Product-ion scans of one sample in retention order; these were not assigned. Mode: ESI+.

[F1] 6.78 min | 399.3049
113.896=158;139.116=411;185.056=1108;248.828=1266;263.703=981;283.258=2247;296.102=696;302.275=1234;308.284=1202;311.300=949;347.931=1234;357.153=443;387.945=1456;395.837=759;399.308=9999

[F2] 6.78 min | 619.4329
139.008=2165;185.899=3120;195.107=2866;203.029=2292;212.971=2292;226.953=2357;254.036=1910;274.111=2484;290.156=1720;309.337=2484;311.255=2229;313.200=2739;331.175=2866;353.327=1975;371.149=2739;385.161=3249;388.255=2357;389.256=2229;394.911=2102;400.982=1656;404.256=1783;407.207=2357;453.144=1847;455.651=1975;475.291=2292;483.138=2165;486.359=2357;487.316=1910;501.968=1975;548.841=2676;555.276=1720;565.112=2612;583.369=2929;612.933=2102;617.420=1783;619.428=9999

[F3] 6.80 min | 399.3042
116.092=3152;129.982=1822;135.117=1822;175.008=1774;179.036=2364;199.066=887;293.069=1871;311.300=2168;329.196=1379;341.170=1626;357.150=2168;399.310=9999

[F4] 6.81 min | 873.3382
128.951=2722;158.969=2722;168.937=2780;174.998=2780;179.039=2425;265.964=2839;279.019=1893;310.114=3017;338.839=2602;371.160=1953;387.172=2959;391.150=1953;419.137=2071;420.450=2248;421.157=2544;429.163=2307;432.721=2130;445.166=9999;448.786=2012;450.170=2130;470.737=2367;497.239=2367;529.139=2722;541.154=5737;571.237=2071;640.782=2602;650.619=1953;675.319=2071;677.337=1953;693.433=2012;742.266=2367;827.311=2012;827.352=2071;828.299=1893;829.393=3017;866.261=2544

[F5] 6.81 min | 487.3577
123.091=827;177.052=709;229.997=846;231.076=630;263.971=98;279.112=906;282.849=669;308.889=335;322.199=532;326.983=669;332.139=590;354.267=669;360.173=630;381.193=453;383.150=512;399.206=551;408.111=236;421.083=532;428.504=512;430.298=394;447.733=1122;457.182=492;485.350=787;487.361=9999

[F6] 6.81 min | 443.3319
133.086=8334;203.122=4028;206.089=6113;219.103=4028;226.036=4721;226.194=6386;242.852=4860;311.205=3332;323.075=3610;326.774=5834;331.204=4721;338.220=4582;359.233=4721;385.202=6249;399.194=3610;403.188=4167;417.224=3889;443.335=9999

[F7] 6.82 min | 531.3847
117.039=671;215.871=448;227.000=771;229.873=721;232.840=995;238.929=1070;260.073=249;269.213=1094;299.909=448;301.341=423;301.908=746;303.858=721;310.714=821;311.135=721;313.104=1070;384.675=970;385.163=771;396.296=448;415.977=970;425.436=1144;426.302=721;442.178=597;482.379=1467;483.199=721;503.311=1219;513.493=846;514.373=572;524.461=622;528.604=870;529.240=846;529.377=1020;531.386=9999

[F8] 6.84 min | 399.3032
145.102=8819;200.995=9603;283.271=9405;297.299=7252;303.116=1959;319.248=6860;371.172=9999;397.303=4900

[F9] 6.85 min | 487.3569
135.022=771;136.909=537;150.976=468;159.119=454;180.801=248;196.118=427;198.043=744;198.205=757;202.963=386;219.121=633;223.169=496;244.820=579;248.082=399;273.900=771;278.235=399;281.085=441;284.072=344;341.159=468;384.304=523;389.668=248;391.064=537;412.688=482;416.290=537;417.013=386;419.167=840;467.096=358;470.159=510;485.355=633;487.360=9999

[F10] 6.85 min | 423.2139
123.036=1999;124.131=2741;128.996=2444;131.000=2593;147.084=3408;153.021=9999;164.870=2370;172.995=2888;178.105=2221;179.137=1185;182.066=2888;183.080=3481;184.889=2296;189.129=3481;200.124=3554;205.084=1185;228.882=3110;231.130=2815;255.227=2221;281.085=3630;301.138=1999;354.166=2593;363.296=2444;383.392=2444;385.175=3186;385.233=2444;421.230=1926;421.275=3037

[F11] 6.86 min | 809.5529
132.987=5768;158.964=8651;184.975=7883;249.913=4613;270.894=6922;270.976=7497;272.906=5768;308.889=2884;322.828=5574;357.150=3075;358.890=2884;369.284=3461;370.179=5768;377.232=4229;385.179=9999;386.183=4613;433.168=5381;442.802=7304;450.834=6729;457.766=5961;469.849=5961;477.350=9033;485.091=5188;493.845=3461;505.707=3652;514.834=4806;519.156=6922;536.015=8651;544.063=7497;594.167=8458;695.253=3652;710.624=6149;717.714=6343;752.250=4613;754.365=3461;809.558=8458

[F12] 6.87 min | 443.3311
109.100=803;114.149=848;141.092=1078;147.111=1032;151.077=1261;168.992=1284;172.087=757;236.866=780;265.889=711;267.163=688;312.260=734;312.862=229;316.151=596;337.145=871;343.243=482;343.781=413;383.119=688;383.170=711;385.272=917;388.212=1078;398.153=895;437.175=642;441.238=940;443.335=9999

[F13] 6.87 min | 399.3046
118.972=637;131.963=805;203.832=749;214.155=749;241.982=749;260.815=731;266.789=655;284.163=562;297.759=693;301.297=749;308.669=805;310.799=674;312.299=543;321.846=992;328.085=637;340.362=655;357.142=1086;366.947=356;381.325=674;384.214=412;386.864=562;399.305=9999

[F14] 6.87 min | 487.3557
131.082=9819;145.109=6963;160.077=7323;160.905=5891;161.069=7143;166.047=5715;174.072=7143;175.055=4643;175.087=9467;178.084=6607;184.881=5356;186.016=4823;194.116=5891;198.960=7143;203.115=7143;204.088=5715;217.101=6427;217.148=7675;219.115=5000;225.035=7323;233.077=3928;233.108=4823;241.109=8395;245.278=3214;255.004=7675;258.794=5535;259.140=5535;316.148=7323;332.786=5891;347.170=5535;353.054=7323;353.170=5535;365.161=9999;381.193=7503;419.174=4464;448.112=5891

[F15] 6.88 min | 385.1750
95.089=2636;162.154=549;193.008=3845;226.039=4614;255.084=3735;296.339=4943;300.834=2417;325.333=9999;374.377=6152;382.395=3625;382.445=1648;383.290=5165

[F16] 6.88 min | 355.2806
110.142=400;137.132=3200;169.059=2480;195.099=2320;266.110=1120;340.365=2881;355.285=9999

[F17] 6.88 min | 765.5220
140.972=2971;242.853=2029;274.187=2754;287.967=2391;292.912=2102;307.153=3261;310.311=3984;317.934=2246;318.847=2610;351.108=2680;362.860=1883;362.939=2391;371.180=2029;383.267=2610;385.163=3261;388.898=2971;411.298=2610;413.210=3261;419.305=2246;462.128=2102;471.256=3188;490.190=2029;498.709=2898;513.476=2680;525.315=1883;539.399=2463;623.494=1957;645.421=1811;658.854=2029;659.621=1883;660.787=2680;671.461=3115;723.351=1883;739.131=2174;763.527=3696;765.532=9999

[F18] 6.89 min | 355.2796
99.064=1777;100.063=2044;103.053=2088;107.047=1600;133.068=1777;160.955=1733;163.948=1422;182.063=756;183.085=2311;188.091=1466;280.071=1866;285.171=1644;311.237=444;355.281=9999

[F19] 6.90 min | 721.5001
107.970=895;159.914=780;180.130=803;184.797=596;184.889=803;202.822=642;242.846=734;262.860=803;278.060=1078;305.165=826;324.247=780;330.838=986;335.168=917;371.165=986;380.669=688;383.186=1376;385.176=321;386.175=665;446.736=895;460.162=780;464.806=826;469.176=665;473.207=940;490.199=803;533.783=459;609.116=665;617.025=367;635.117=619;651.463=917;685.453=895;700.632=482;711.612=413;712.945=688;717.139=344;719.497=780;721.502=9999

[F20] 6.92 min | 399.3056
107.970=2673;137.020=2138;153.131=2300;159.064=2138;169.971=2246;238.152=2353;262.116=2619;263.145=428;273.183=1283;284.250=1871;311.290=2406;313.306=2138;320.298=1337;339.320=1016;385.195=2246;394.362=2512;397.018=1658;399.311=9999

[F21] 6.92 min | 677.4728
123.940=929;140.085=464;184.892=774;195.060=951;218.917=885;226.960=752;252.876=863;263.096=553;270.986=663;317.895=575;319.000=1040;320.858=487;358.789=663;366.055=929;371.168=774;387.287=686;400.918=708;414.153=818;424.866=774;433.140=774;447.755=442;454.154=973;465.317=1040;466.198=487;481.259=619;544.788=509;593.082=973;599.789=818;607.898=730;613.476=818;616.966=487;641.857=575;642.517=951;660.015=730;675.413=796;677.479=9999

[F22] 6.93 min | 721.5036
107.968=2636;120.965=5385;128.951=4834;129.989=4724;215.048=5493;276.125=3625;303.918=3845;309.173=4284;313.189=3405;348.860=4724;354.312=879;378.288=3296;385.202=4724;397.233=3296;427.961=3405;455.839=4394;554.400=3845;583.115=3625;589.085=2856;643.673=3955;651.432=3296;656.053=549;657.328=2856;657.374=4504;661.248=3296;664.645=2856;712.329=1318;718.520=4284;719.470=3405;719.529=4284;719.924=3186;721.508=9999

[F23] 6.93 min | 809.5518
120.991=9831;153.013=5863;155.967=7931;197.976=5000;226.953=8967;233.917=6207;245.141=4656;265.157=5171;266.939=6207;297.776=5171;309.169=4656;320.862=6551;324.849=5171;329.241=6035;333.276=9999;345.748=6379;348.183=6035;363.194=6035;385.188=7415;397.867=6727;401.951=5171;424.148=6727;425.757=6551;450.179=8279;523.300=5171;525.064=7243;547.193=6899;596.995=5691;601.780=4828;644.795=4656;650.579=9655;653.715=6379;656.752=5171;667.738=4828;674.596=4656;801.524=5519

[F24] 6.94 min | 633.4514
129.984=1174;158.958=782;226.951=1222;248.164=807;270.973=1002;293.185=709;295.022=758;295.086=953;301.138=856;302.777=562;305.158=978;307.111=953;311.188=1027;313.137=758;313.277=636;334.232=782;350.870=782;352.154=1296;368.218=587;390.164=856;430.902=1149;433.355=709;437.246=880;475.019=685;478.752=562;537.981=440;541.212=1247;552.536=1247;553.178=611;579.885=782;617.654=758;624.474=538;630.361=904;631.061=538;631.704=782;633.453=9999

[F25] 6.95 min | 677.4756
95.050=3269;134.999=3071;171.949=3659;185.141=2157;226.947=2157;260.038=2876;306.822=3203;318.950=3659;319.106=2942;322.307=1699;322.879=2614;329.240=1699;330.936=2484;355.156=1372;361.156=3398;361.239=1830;364.150=2287;368.229=1830;371.169=4902;377.692=1896;388.840=2091;400.193=2680;415.138=2353;435.259=1568;439.133=1568;445.118=1372;481.268=2026;513.102=2157;517.177=2287;530.739=1438;553.777=2418;556.971=3791;596.373=3071;628.570=1699;675.558=2418;677.475=9999

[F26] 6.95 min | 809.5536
146.968=2032;153.018=2636;154.029=2142;179.041=2197;226.950=3022;242.846=1977;269.870=2362;308.795=1977;325.097=1208;337.811=1813;340.817=1758;347.771=2142;361.122=1263;370.877=2583;392.309=2307;399.242=2417;433.844=2142;435.068=1813;449.162=1318;453.166=1813;456.847=1922;480.321=1703;512.142=2032;513.332=1593;517.181=1373;523.919=1648;566.651=1483;574.839=1044;631.071=2746;637.362=1703;637.653=1483;662.328=1099;731.225=1813;776.445=2032;805.829=3076;809.554=9999

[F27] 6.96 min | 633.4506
135.003=966;155.969=1590;182.889=625;200.104=994;226.947=795;254.242=966;275.867=1136;297.234=1136;301.141=1421;320.854=994;325.150=1136;327.945=909;343.213=937;351.799=937;357.150=1023;365.138=881;371.168=1307;372.158=1421;381.352=1307;381.831=881;423.124=710;427.722=1221;436.289=426;451.468=852;475.791=1250;513.873=1307;553.393=795;600.862=483;615.745=1278;624.986=511;633.455=9999

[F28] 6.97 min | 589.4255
119.083=651;158.014=833;185.013=285;220.146=833;241.137=833;247.008=305;252.876=467;267.866=874;281.826=833;285.281=1158;291.922=467;311.315=894;327.206=894;331.218=467;333.890=712;371.149=793;377.178=671;481.713=732;507.500=1036;528.403=488;544.848=793;554.901=833;566.357=732;586.898=813;587.308=569;587.560=793;589.427=9999

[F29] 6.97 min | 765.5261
120.987=1938;158.969=2193;162.999=2602;204.040=1887;245.880=1837;270.973=1683;298.952=1887;304.960=867;345.252=1327;347.909=1938;369.112=1479;371.180=2397;373.165=1786;385.167=2041;413.343=1224;413.481=1938;428.265=1632;433.090=1174;449.322=765;452.069=1479;465.360=1377;472.553=1990;484.864=1122;489.855=1224;505.171=1887;512.715=1276;514.586=816;586.633=612;642.280=663;681.358=1632;709.718=2705;734.048=1683;752.054=1224;755.059=969;763.241=1071;765.534=9999

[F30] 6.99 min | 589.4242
182.905=939;182.961=626;184.890=755;185.059=663;213.117=976;226.962=829;236.141=1013;241.162=626;252.876=681;252.990=737;257.125=737;301.231=1013;325.078=700;325.319=571;326.983=700;344.176=608;363.099=755;366.116=644;388.173=644;393.212=1455;394.219=792;429.432=644;431.265=718;441.141=792;446.155=626;465.549=644;502.727=865;507.177=737;540.425=810;545.355=681;545.396=884;580.575=718;583.879=718;586.445=571;587.390=663;589.430=9999

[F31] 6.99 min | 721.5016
134.999=1092;161.011=1523;172.924=718;226.947=977;226.968=1867;242.927=1006;275.797=1235;310.876=718;313.168=804;314.794=804;327.231=718;345.744=1178;368.840=1322;371.176=1149;385.179=718;388.851=948;401.923=1379;413.250=1006;425.982=632;434.877=690;464.789=1293;464.960=804;486.109=920;487.738=862;505.041=776;508.805=1006;573.952=862;577.309=517;607.927=920;638.668=948;644.097=575;707.217=718;709.744=833;716.152=747;719.656=546;721.506=9999

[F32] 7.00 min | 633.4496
158.964=3774;178.895=510;184.891=5102;203.054=3264;226.950=3571;269.857=3061;294.946=3061;298.250=3979;301.138=4489;310.321=1122;324.799=2754;329.869=3164;366.162=4592;374.099=1122;377.321=3877;378.354=5610;381.181=2041;381.302=3366;389.841=3571;422.850=5917;432.249=3979;436.422=918;463.245=3469;530.340=2142;587.404=2754;630.816=1020;631.391=4489;631.591=5610;633.456=9999

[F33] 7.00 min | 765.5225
134.999=4443;147.057=4443;184.913=3737;210.120=5253;214.047=1313;252.860=3635;289.116=1515;300.734=1010;313.277=4243;315.179=3132;371.172=2929;372.181=2727;377.158=4140;390.875=3435;401.149=2524;441.839=2727;501.063=4243;527.200=4646;535.464=2424;593.794=2221;602.720=505;609.160=4646;628.528=3940;677.514=2827;717.480=1919;736.595=3737;763.191=2827;763.502=3435;765.526=9999

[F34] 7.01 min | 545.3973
133.118=975;148.900=340;156.143=929;177.166=567;179.084=1428;181.792=113;184.889=952;200.107=499;202.051=998;267.130=839;349.172=1020;349.198=544;363.694=839;384.850=771;413.302=793;455.711=453;464.102=862;470.349=1361;485.293=726;488.429=431;491.857=590;497.310=907;498.394=385;512.592=771;513.791=249;514.708=363;528.380=839;534.344=884;539.329=703;543.112=726;543.344=862;545.403=9999

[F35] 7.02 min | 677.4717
124.899=7057;136.909=6862;140.960=9999;142.935=8042;158.966=6862;196.938=6666;250.180=8238;261.149=4902;269.814=5097;294.891=7253;303.148=8238;310.318=8434;327.271=9216;354.035=5097;354.840=6079;385.186=6470;398.177=6470;411.350=6666;429.262=6275;487.154=7057;494.894=4902;503.570=5489;522.308=6666;549.317=7449;565.122=5883;567.537=6079;579.764=6470;627.356=6666;628.224=7253;629.167=9021;648.235=6275;663.450=6470;663.660=5293;672.684=9412;674.448=7840;675.464=6862

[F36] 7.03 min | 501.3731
184.886=615;220.055=652;239.111=205;252.870=503;253.855=615;288.829=633;305.161=763;456.361=484;466.515=1155;479.157=1006;498.380=484;499.309=745;499.361=652;501.378=9999

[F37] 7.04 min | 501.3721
136.916=1442;158.961=1000;186.022=912;186.929=1294;203.057=912;218.985=1177;253.884=1323;293.223=882;297.735=1030;309.026=1059;368.993=588;377.097=1088;434.188=882;436.505=1088;437.341=735;438.278=941;440.160=735;441.116=676;443.368=676;458.307=794;462.201=676;464.163=1117;466.339=1824;480.452=676;490.327=970;496.246=471;497.483=1235;498.238=588;498.816=1442;499.354=1206;501.375=9999

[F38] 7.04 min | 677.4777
135.004=1719;158.961=1289;175.957=1523;209.085=664;215.144=1328;221.120=1289;226.201=1719;227.934=937;254.001=781;260.118=1250;260.889=1797;264.059=1289;277.917=898;293.863=1250;326.839=937;329.876=1094;343.176=1094;355.189=898;366.912=1094;367.195=1719;395.132=1133;398.324=1640;450.407=820;471.204=976;493.368=1133;509.847=1836;533.765=1172;549.313=1172;574.896=1484;624.031=1367;673.655=781;674.538=742;675.381=1094;675.552=2187;675.702=703;677.483=9999

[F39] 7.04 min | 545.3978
111.048=5366;122.897=1250;129.988=2942;135.008=3676;140.141=3235;182.975=3457;192.947=2573;226.953=3015;247.164=1617;275.880=2059;276.158=3530;284.265=2132;341.707=1765;342.185=2868;358.290=1396;409.826=1838;421.161=1838;442.819=2427;524.275=2868;545.400=9999

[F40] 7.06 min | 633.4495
154.925=840;158.024=1985;158.969=1565;173.870=1335;226.955=3091;264.079=1488;292.913=1603;301.139=3589;301.207=1794;305.227=1297;346.792=1527;353.292=2060;362.371=1030;370.287=1603;415.086=1412;424.300=878;436.194=1030;445.080=1488;462.882=1221;492.259=1106;499.933=1183;530.716=1374;558.513=1069;570.748=1030;606.423=1527;609.804=1221;613.309=1374;618.084=954;621.617=687;624.568=496;631.196=1335;631.354=2900;633.450=9999

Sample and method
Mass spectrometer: maXis
Material: natural product library compound MLS001157935
Method: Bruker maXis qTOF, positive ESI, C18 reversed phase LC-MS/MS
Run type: standard
Data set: NIH Natural Products Library
